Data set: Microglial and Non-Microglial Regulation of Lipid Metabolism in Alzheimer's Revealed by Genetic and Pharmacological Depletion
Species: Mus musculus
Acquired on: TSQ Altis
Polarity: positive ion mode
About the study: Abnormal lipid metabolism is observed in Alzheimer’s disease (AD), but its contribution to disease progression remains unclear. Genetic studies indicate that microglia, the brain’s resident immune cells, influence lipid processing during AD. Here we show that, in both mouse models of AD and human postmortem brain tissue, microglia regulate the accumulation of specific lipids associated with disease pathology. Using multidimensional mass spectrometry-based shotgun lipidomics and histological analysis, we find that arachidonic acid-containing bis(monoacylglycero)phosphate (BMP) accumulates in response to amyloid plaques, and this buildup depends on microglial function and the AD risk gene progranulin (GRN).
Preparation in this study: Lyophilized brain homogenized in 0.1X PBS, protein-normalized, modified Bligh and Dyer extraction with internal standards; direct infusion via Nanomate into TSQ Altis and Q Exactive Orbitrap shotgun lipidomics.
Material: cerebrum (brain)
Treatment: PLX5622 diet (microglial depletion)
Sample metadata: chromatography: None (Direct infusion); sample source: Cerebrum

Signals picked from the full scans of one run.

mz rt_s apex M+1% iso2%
886.6 386 1.4e5 - -
629.7 386 1.1e5 - -
613.0 386 1.1e5 - -
934.5 386 1.0e5 - -
953.3 386 9.5e4 - -
987.9 386 8.9e4 - -
752.0 386 2.5e5 - -
701.1 386 2.4e5 - -
703.3 386 2.0e5 - -
702.5 386 1.6e5 - -
830.3 386 1.6e5 - -
891.6 386 1.5e5 - -
907.5 386 1.1e5 - -
894.4 386 1.0e5 - -
904.8 386 1.0e5 - -
640.5 386 1.0e5 - -
688.3 387 1.8e5 - -
879.6 387 1.6e5 - -
962.1 387 1.3e5 - -
661.2 387 1.3e5 - -
993.3 387 1.1e5 - -
617.1 387 1.1e5 - -
968.9 387 8.7e4 - -
981.8 387 8.1e4 - -
945.7 387 7.8e4 - -
979.9 387 7.6e4 - -
630.5 388 1.6e5 - -
662.3 388 1.2e5 - -
893.2 388 1.1e5 - -
955.7 388 1.1e5 - -
935.7 388 8.3e4 - -
754.9 389 2.5e5 - -
858.1 389 1.2e5 - -
930.9 389 1.1e5 - -
895.7 389 1.1e5 - -
906.0 389 1.1e5 - -
671.9 389 1.0e5 - -
967.8 389 7.8e4 - -
987.4 389 6.7e4 - -
869.7 390 2.5e5 - -
